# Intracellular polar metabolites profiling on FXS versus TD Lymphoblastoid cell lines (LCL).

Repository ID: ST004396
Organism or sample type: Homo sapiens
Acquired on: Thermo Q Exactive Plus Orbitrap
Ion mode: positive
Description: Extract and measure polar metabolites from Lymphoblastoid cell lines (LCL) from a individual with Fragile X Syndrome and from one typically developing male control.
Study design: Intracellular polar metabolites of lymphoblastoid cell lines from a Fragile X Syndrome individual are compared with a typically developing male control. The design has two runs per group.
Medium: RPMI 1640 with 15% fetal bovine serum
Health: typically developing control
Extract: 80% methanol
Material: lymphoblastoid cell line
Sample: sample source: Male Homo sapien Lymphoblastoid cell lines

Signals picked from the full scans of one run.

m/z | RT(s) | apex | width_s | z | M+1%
240.143 | 582 | 3.0e4 | 26 | - | -
123.081 | 582 | 2.7e4 | 30 | - | -
97.048 | 582 | 2.6e4 | 19 | - | -
725.926 | 584 | 1.8e5 | 19 | 1 | 30
447.067 | 584 | 8.5e4 | 10 | - | -
347.149 | 584 | 5.7e4 | 19 | - | -
244.033 | 584 | 5.1e4 | 86 | - | -
205.004 | 584 | 4.4e4 | 40 | - | -
182.118 | 584 | 3.4e4 | 48 | - | -
300.217 | 584 | 3.0e4 | 17 | - | -
627.949 | 585 | 3.4e5 | 16 | 1 | 29
292.102 | 585 | 2.0e5 | 10 | - | -
553.061 | 585 | 1.5e5 | 19 | - | -
104.098 | 585 | 1.4e5 | 6 | - | -
525.029 | 585 | 1.0e5 | 12 | - | -
104.117 | 585 | 7.3e4 | 10 | - | -
104.119 | 585 | 5.7e4 | 22 | - | -
212.128 | 585 | 4.2e4 | 19 | - | -
125.082 | 585 | 3.5e4 | 151 | - | -
262.050 | 585 | 3.4e4 | 9 | - | -
198.112 | 585 | 3.1e4 | 27 | - | -
348.070 | 587 | 1.1e5 | 10 | - | -
212.085 | 587 | 9.0e4 | 25 | - | -
94.046 | 587 | 4.9e4 | 23 | - | -
170.096 | 587 | 3.9e4 | 81 | - | -
117.066 | 587 | 3.3e4 | 189 | - | -
222.149 | 587 | 2.5e4 | 17 | - | -
546.999 | 588 | 1.1e5 | 14 | 1 | 29
214.099 | 588 | 9.1e4 | 43 | - | -
212.106 | 588 | 9.0e4 | 44 | - | -
215.094 | 588 | 4.8e4 | 57 | - | -
273.037 | 588 | 4.6e4 | 14 | - | -
165.070 | 588 | 3.4e4 | 30 | - | -
279.101 | 588 | 3.2e4 | 17 | - | -
111.044 | 588 | 2.9e4 | 14 | - | -
140.143 | 588 | 2.8e4 | 16 | - | -
97.027 | 588 | 2.6e4 | 10 | - | -
204.123 | 588 | 2.5e4 | 12 | - | -
212.075 | 588 | 2.3e4 | 7 | - | -
126.999 | 588 | 2.2e4 | 7 | - | -
258.662 | 590 | 7.9e4 | 16 | - | -
212.086 | 590 | 7.5e4 | 33 | - | -
551.953 | 590 | 3.9e4 | 16 | - | -
167.013 | 590 | 3.7e4 | 10 | - | -
313.176 | 590 | 3.5e4 | 80 | - | -
168.102 | 590 | 3.5e4 | 54 | - | -
146.092 | 590 | 3.3e4 | 20 | - | -
153.102 | 590 | 3.3e4 | 20 | - | -
482.405 | 590 | 2.9e4 | 35 | - | -
198.124 | 590 | 2.9e4 | 17 | - | -
105.104 | 591 | 1.8e5 | 17 | - | -
104.118 | 591 | 1.3e5 | 12 | - | -
137.059 | 591 | 8.3e4 | 33 | - | -
747.907 | 591 | 5.5e4 | 36 | - | -
104.073 | 591 | 5.3e4 | 16 | - | -
104.142 | 591 | 4.6e4 | 16 | - | -
120.065 | 591 | 3.7e4 | 9 | - | -
224.128 | 591 | 3.7e4 | 147 | - | -
188.128 | 591 | 3.6e4 | 12 | - | -
159.116 | 591 | 2.2e4 | 14 | - | -
388.181 | 592 | 3.2e5 | 54 | 1 | 17
104.096 | 592 | 1.3e5 | 9 | - | -
105.114 | 592 | 8.1e4 | 10 | - | -
97.029 | 592 | 5.4e4 | 12 | - | -
104.122 | 592 | 4.6e4 | 14 | - | -
127.123 | 592 | 4.3e4 | 65 | - | -
281.099 | 592 | 3.8e4 | 12 | - | -
135.117 | 592 | 3.2e4 | 12 | - | -
74.072 | 592 | 3.1e4 | 7 | - | -
116.053 | 592 | 2.9e4 | 14 | - | -
303.047 | 592 | 2.9e4 | 20 | - | -
298.114 | 594 | 4.4e4 | 9 | - | -
158.986 | 594 | 3.5e4 | 50 | - | -
176.143 | 594 | 3.4e4 | 9 | - | -
188.092 | 594 | 2.5e4 | 32 | - | -
612.120 | 595 | 5.5e4 | 14 | - | -
74.099 | 595 | 3.6e4 | 25 | - | -
147.080 | 595 | 3.6e4 | 55 | - | -
103.062 | 597 | 1.4e5 | 25 | - | -
250.093 | 597 | 4.3e4 | 26 | - | -
450.067 | 597 | 4.0e4 | 12 | - | -
246.243 | 597 | 3.6e4 | 96 | - | -
139.098 | 597 | 2.9e4 | 19 | - | -
173.129 | 597 | 2.9e4 | 41 | - | -
247.094 | 597 | 2.5e4 | 23 | - | -
213.148 | 597 | 2.1e4 | 7 | - | -
337.171 | 598 | 2.7e5 | 13 | 1 | 14
589.044 | 598 | 1.4e5 | 13 | - | -
176.038 | 598 | 5.3e4 | 10 | - | -
200.128 | 598 | 4.9e4 | 55 | - | -
567.062 | 598 | 4.6e4 | 9 | - | -
267.107 | 598 | 3.7e4 | 19 | - | -
611.026 | 598 | 3.2e4 | 10 | - | -
417.376 | 598 | 2.9e4 | 42 | - | -
260.197 | 600 | 8.6e4 | 16 | - | -
426.991 | 600 | 6.8e4 | 12 | - | -
366.096 | 600 | 4.2e4 | 6 | - | -
203.062 | 600 | 3.8e4 | 90 | - | -
823.926 | 600 | 3.4e4 | 15 | - | -
212.128 | 600 | 2.8e4 | 19 | - | -
